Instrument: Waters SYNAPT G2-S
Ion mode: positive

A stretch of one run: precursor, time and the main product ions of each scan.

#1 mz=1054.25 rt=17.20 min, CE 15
281.04 (100%)
355.06 (81%)
1054.25 (43%)
221.08 (40%)
429.07 (28%)
341.01 (25%)
503.09 (23%)
356.06 (19%)
147.06 (17%)
341.00 (16%)

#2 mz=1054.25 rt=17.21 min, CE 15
355.06 (100%)
281.04 (92%)
429.07 (58%)
221.08 (52%)
1054.25 (37%)
503.09 (31%)
356.06 (29%)
341.00 (26%)
266.99 (16%)
223.08 (16%)

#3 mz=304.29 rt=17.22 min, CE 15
304.29 (100%)
304.29 (96%)
212.23 (90%)
134.09 (50%)
91.05 (49%)
137.74 (41%)
252.43 (34%)
66.62 (34%)
277.06 (32%)
105.48 (31%)

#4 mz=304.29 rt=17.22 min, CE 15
212.23 (100%)
304.29 (96%)
91.05 (52%)
161.65 (43%)
264.29 (35%)
239.93 (27%)
133.20 (24%)
180.99 (22%)
283.56 (16%)
65.04 (15%)

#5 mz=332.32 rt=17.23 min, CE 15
332.32 (100%)
240.26 (45%)
91.05 (26%)
240.26 (21%)
108.68 (13%)
241.26 (12%)
138.95 (9%)
140.96 (7%)
69.58 (6%)
261.06 (6%)

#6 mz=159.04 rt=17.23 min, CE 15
124.22 (100%)
131.05 (81%)
133.26 (79%)
97.01 (67%)
148.62 (67%)
142.04 (58%)
123.49 (51%)
131.01 (43%)
111.02 (42%)
115.02 (40%)

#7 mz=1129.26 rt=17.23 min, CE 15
355.06 (100%)
221.08 (71%)
281.04 (69%)
429.07 (60%)
341.01 (58%)
1129.26 (54%)
430.07 (36%)
207.03 (32%)
356.06 (31%)
342.01 (29%)

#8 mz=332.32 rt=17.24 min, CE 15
332.32 (100%)
240.26 (50%)
91.05 (15%)
138.95 (14%)
241.27 (8%)
219.01 (5%)
261.05 (5%)
190.98 (5%)
146.95 (3%)
58.07 (3%)

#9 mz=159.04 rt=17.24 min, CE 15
74.39 (100%)
115.02 (11%)
117.00 (10%)
131.01 (10%)
87.03 (6%)

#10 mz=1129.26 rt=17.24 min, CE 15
355.06 (100%)
429.07 (65%)
281.04 (64%)
221.08 (53%)
1129.26 (50%)
341.01 (41%)
356.06 (40%)
207.03 (31%)
282.04 (24%)
430.07 (22%)

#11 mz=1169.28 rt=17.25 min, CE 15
1130.26 (100%)
1129.26 (77%)
1128.26 (67%)
1006.79 (52%)
585.46 (38%)
103.78 (37%)
936.51 (36%)
981.24 (36%)
629.51 (35%)
844.75 (35%)

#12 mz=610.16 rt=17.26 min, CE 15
355.06 (100%)
221.08 (55%)
266.99 (54%)
281.04 (52%)
357.05 (45%)
267.99 (25%)
147.06 (15%)
610.15 (15%)
222.08 (14%)
356.06 (14%)

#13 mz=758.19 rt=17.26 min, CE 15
281.04 (100%)
341.01 (49%)
221.08 (39%)
282.04 (23%)
342.01 (22%)
147.06 (21%)
326.95 (19%)
207.03 (18%)
283.04 (18%)
415.02 (15%)

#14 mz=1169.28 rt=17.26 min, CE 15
646.84 (100%)
663.06 (92%)
240.47 (88%)
659.10 (83%)
609.58 (77%)
1169.27 (76%)
1164.71 (76%)
993.68 (65%)
495.16 (58%)
657.34 (53%)

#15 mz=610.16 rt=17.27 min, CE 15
266.99 (100%)
355.06 (100%)
221.08 (52%)
281.04 (48%)
356.06 (34%)
357.05 (26%)
267.99 (25%)
282.04 (19%)
610.16 (18%)
400.97 (15%)

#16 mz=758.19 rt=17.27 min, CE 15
281.04 (100%)
341.01 (40%)
282.04 (36%)
147.06 (29%)
758.19 (22%)
429.07 (21%)
342.01 (20%)
356.05 (19%)
355.06 (14%)
221.08 (14%)

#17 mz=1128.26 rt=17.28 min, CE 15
355.06 (100%)
429.07 (81%)
281.04 (81%)
221.08 (74%)
341.00 (69%)
1128.27 (52%)
207.03 (28%)
430.07 (22%)
266.99 (21%)
356.06 (20%)

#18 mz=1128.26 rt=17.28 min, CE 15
355.06 (100%)
429.07 (89%)
281.04 (73%)
221.08 (51%)
341.00 (47%)
1128.27 (44%)
356.06 (32%)
207.03 (26%)
430.07 (24%)
282.04 (22%)

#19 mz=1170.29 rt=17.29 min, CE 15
1128.25 (100%)
1170.27 (59%)
1170.30 (56%)
1130.26 (53%)
1131.26 (50%)
590.89 (45%)
547.77 (43%)
1128.28 (36%)
182.30 (35%)
421.73 (35%)

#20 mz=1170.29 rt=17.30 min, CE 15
1170.30 (100%)
682.99 (73%)
1146.72 (54%)
186.20 (46%)
481.68 (46%)
500.77 (44%)
525.63 (44%)
535.14 (39%)
671.52 (39%)
661.79 (38%)

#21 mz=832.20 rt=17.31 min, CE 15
281.04 (100%)
355.06 (95%)
221.08 (60%)
356.06 (49%)
341.00 (37%)
266.99 (35%)
832.21 (34%)
290.03 (21%)
400.97 (18%)
73.05 (18%)

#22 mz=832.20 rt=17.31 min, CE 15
355.06 (100%)
281.04 (60%)
221.08 (41%)
356.06 (32%)
341.01 (29%)
266.99 (24%)
357.05 (22%)
73.05 (21%)
832.20 (18%)
415.02 (16%)

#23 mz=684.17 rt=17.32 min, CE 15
341.00 (100%)
429.07 (57%)
207.03 (38%)
343.00 (37%)
355.06 (35%)
684.18 (30%)
342.00 (29%)
221.08 (27%)
430.07 (26%)
266.99 (25%)

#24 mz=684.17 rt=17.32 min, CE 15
341.00 (100%)
429.07 (57%)
207.03 (53%)
266.99 (40%)
342.01 (36%)
221.08 (35%)
147.06 (30%)
355.06 (30%)
281.04 (27%)
684.16 (25%)

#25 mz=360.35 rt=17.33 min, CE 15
360.35 (100%)
268.29 (27%)
269.30 (22%)
310.10 (18%)
354.72 (15%)
121.45 (14%)
135.61 (13%)
134.48 (13%)
260.93 (13%)
356.92 (12%)

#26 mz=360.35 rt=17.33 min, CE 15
360.35 (100%)
360.36 (83%)
268.29 (38%)
268.29 (31%)
324.13 (19%)
251.47 (17%)
345.61 (17%)
60.02 (16%)
336.39 (14%)
344.46 (14%)

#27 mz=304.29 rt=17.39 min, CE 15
304.29 (100%)
212.24 (40%)
276.13 (39%)
212.23 (37%)
179.72 (36%)
200.85 (35%)
214.36 (34%)
160.53 (30%)
91.05 (30%)
250.89 (29%)

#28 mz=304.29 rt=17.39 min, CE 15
304.29 (100%)
212.23 (69%)
92.06 (37%)
97.19 (34%)
194.97 (24%)
202.05 (21%)
262.09 (20%)
138.95 (19%)
237.02 (18%)
265.96 (17%)

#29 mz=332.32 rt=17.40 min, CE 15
332.32 (100%)
240.26 (83%)
91.05 (60%)
241.27 (26%)
138.95 (24%)
261.05 (16%)
104.51 (9%)
203.25 (8%)
216.72 (7%)
219.01 (6%)

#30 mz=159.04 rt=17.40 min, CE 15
108.69 (100%)
159.04 (79%)
74.61 (74%)
117.00 (72%)
144.45 (59%)
111.02 (52%)

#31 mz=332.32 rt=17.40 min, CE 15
332.32 (100%)
240.26 (74%)
91.05 (33%)
241.27 (17%)
138.95 (14%)
261.05 (6%)
190.98 (5%)
322.25 (4%)
240.74 (4%)
202.98 (4%)

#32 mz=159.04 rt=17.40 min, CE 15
87.03 (100%)
117.00 (67%)
74.23 (62%)
115.02 (37%)
85.01 (35%)
113.00 (35%)
105.00 (26%)
98.99 (23%)
121.43 (23%)
88.03 (21%)

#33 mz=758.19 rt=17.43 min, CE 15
281.04 (100%)
341.01 (44%)
147.06 (31%)
282.04 (29%)
221.08 (25%)
415.02 (24%)
356.06 (22%)
207.03 (22%)
758.18 (17%)
342.01 (15%)

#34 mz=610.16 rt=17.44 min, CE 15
355.05 (100%)
266.99 (88%)
281.04 (60%)
221.08 (30%)
147.06 (27%)
282.04 (24%)
73.05 (19%)
357.05 (17%)
400.96 (17%)
356.06 (15%)

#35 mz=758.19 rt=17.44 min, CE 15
281.04 (100%)
341.01 (36%)
758.18 (29%)
221.08 (27%)
342.01 (17%)
503.09 (17%)
282.04 (17%)
355.06 (16%)
266.99 (15%)
326.95 (13%)

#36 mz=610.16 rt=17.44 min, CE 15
355.06 (100%)
281.04 (52%)
221.08 (51%)
356.06 (43%)
266.99 (31%)
266.99 (24%)
610.16 (23%)
326.95 (22%)
282.04 (22%)
283.04 (15%)

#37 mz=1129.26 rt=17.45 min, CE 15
355.06 (100%)
429.07 (84%)
281.04 (72%)
1129.26 (66%)
341.00 (53%)
221.08 (48%)
356.06 (48%)
357.05 (23%)
430.07 (23%)
207.03 (22%)

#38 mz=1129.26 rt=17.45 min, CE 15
355.06 (100%)
429.07 (83%)
281.04 (80%)
221.08 (76%)
341.01 (67%)
1129.27 (48%)
430.08 (34%)
356.06 (33%)
415.02 (27%)
342.00 (20%)

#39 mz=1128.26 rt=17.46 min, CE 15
355.06 (100%)
221.08 (57%)
281.04 (48%)
1128.26 (48%)
429.07 (46%)
341.01 (44%)
356.06 (29%)
207.03 (28%)
266.99 (18%)
415.02 (18%)

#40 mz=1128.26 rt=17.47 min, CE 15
355.06 (100%)
221.08 (74%)
429.07 (64%)
281.04 (52%)
341.00 (35%)
1128.25 (29%)
1128.27 (27%)
356.06 (25%)
342.01 (23%)
430.08 (20%)

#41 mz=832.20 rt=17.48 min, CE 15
281.04 (100%)
355.06 (88%)
266.99 (40%)
341.00 (40%)
832.21 (31%)
356.05 (21%)
415.02 (20%)
357.05 (19%)
400.97 (18%)
221.08 (16%)

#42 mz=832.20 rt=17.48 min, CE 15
355.06 (100%)
221.08 (66%)
281.04 (66%)
832.19 (40%)
356.06 (37%)
73.05 (33%)
266.99 (26%)
207.03 (23%)
147.06 (21%)
357.05 (21%)

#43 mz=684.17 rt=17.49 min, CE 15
341.01 (100%)
221.08 (51%)
429.07 (45%)
207.03 (42%)
147.06 (40%)
266.99 (32%)
684.17 (32%)
342.00 (32%)
355.06 (31%)
281.04 (23%)

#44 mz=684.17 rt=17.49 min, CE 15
341.01 (100%)
355.06 (67%)
429.07 (67%)
684.17 (51%)
342.01 (40%)
221.08 (36%)
341.00 (34%)
282.04 (30%)
266.99 (28%)
431.07 (27%)

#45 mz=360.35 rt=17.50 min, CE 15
360.35 (100%)
268.29 (36%)
252.62 (31%)
354.20 (29%)
115.90 (20%)
129.03 (19%)
249.94 (18%)
334.78 (18%)
268.28 (17%)
91.05 (16%)

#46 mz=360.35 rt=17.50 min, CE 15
360.35 (100%)
268.29 (47%)
268.29 (31%)
269.30 (13%)
268.31 (10%)
135.10 (9%)
163.45 (7%)
91.16 (5%)
148.75 (5%)
226.09 (5%)

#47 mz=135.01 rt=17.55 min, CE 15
57.69 (100%)
126.03 (99%)
96.42 (85%)
131.36 (81%)
116.70 (75%)
54.53 (60%)
52.03 (58%)
85.42 (56%)
65.66 (56%)
103.41 (52%)

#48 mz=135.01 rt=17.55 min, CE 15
125.58 (100%)
95.73 (53%)
96.94 (34%)
78.92 (23%)
98.37 (21%)

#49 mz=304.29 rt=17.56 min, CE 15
304.29 (100%)
212.23 (69%)
156.96 (60%)
275.77 (60%)
73.20 (51%)
273.53 (49%)
141.52 (44%)
169.74 (43%)
107.35 (42%)
200.93 (40%)

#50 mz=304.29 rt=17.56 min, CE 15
304.29 (100%)
91.05 (60%)
219.30 (54%)
302.46 (33%)
194.76 (33%)
273.32 (20%)
53.61 (20%)
212.23 (19%)
205.92 (17%)
213.24 (15%)

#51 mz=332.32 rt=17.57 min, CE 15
332.32 (100%)
240.26 (29%)
91.05 (19%)
241.26 (7%)
138.95 (7%)
261.06 (4%)
79.05 (3%)
62.81 (3%)
267.92 (3%)
217.57 (3%)

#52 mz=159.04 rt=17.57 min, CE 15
128.12 (100%)
133.03 (79%)
117.00 (71%)
141.03 (66%)
108.89 (57%)
115.32 (55%)
115.02 (52%)
73.17 (50%)
101.79 (48%)
113.00 (39%)

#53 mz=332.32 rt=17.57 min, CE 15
332.32 (100%)
240.26 (66%)
91.05 (23%)
241.27 (15%)
138.95 (11%)
261.05 (9%)
92.06 (7%)
201.00 (5%)
219.01 (4%)
156.95 (4%)

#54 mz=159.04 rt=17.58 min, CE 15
118.00 (100%)
113.00 (84%)
142.04 (59%)
141.03 (55%)

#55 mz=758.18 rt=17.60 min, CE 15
281.04 (100%)
341.00 (41%)
282.04 (32%)
221.08 (22%)
147.06 (21%)
415.02 (20%)
207.03 (20%)
355.06 (18%)
503.08 (16%)
429.07 (16%)

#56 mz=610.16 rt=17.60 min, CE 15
355.06 (100%)
266.99 (71%)
281.04 (40%)
221.08 (37%)
400.97 (28%)
356.05 (23%)
356.06 (22%)
357.05 (19%)
73.05 (13%)
149.04 (13%)

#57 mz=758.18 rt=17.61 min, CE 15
281.04 (100%)
341.01 (54%)
326.95 (27%)
266.99 (24%)
341.00 (20%)
758.18 (20%)
503.08 (19%)
147.06 (19%)
415.02 (18%)
282.04 (18%)

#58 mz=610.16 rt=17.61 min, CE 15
355.06 (100%)
266.99 (48%)
281.04 (44%)
221.08 (43%)
356.06 (30%)
357.05 (15%)
147.06 (13%)
267.99 (12%)
223.07 (12%)
326.95 (11%)

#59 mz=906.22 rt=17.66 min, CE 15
355.06 (100%)
341.01 (76%)
429.07 (68%)
221.08 (44%)
281.04 (37%)
342.00 (30%)
400.97 (23%)
906.22 (21%)
266.99 (21%)
356.06 (21%)

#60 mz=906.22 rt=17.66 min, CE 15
429.07 (100%)
221.08 (90%)
355.06 (85%)
341.00 (84%)
356.06 (77%)
355.05 (65%)
281.04 (63%)
342.01 (38%)
906.22 (37%)
207.02 (37%)
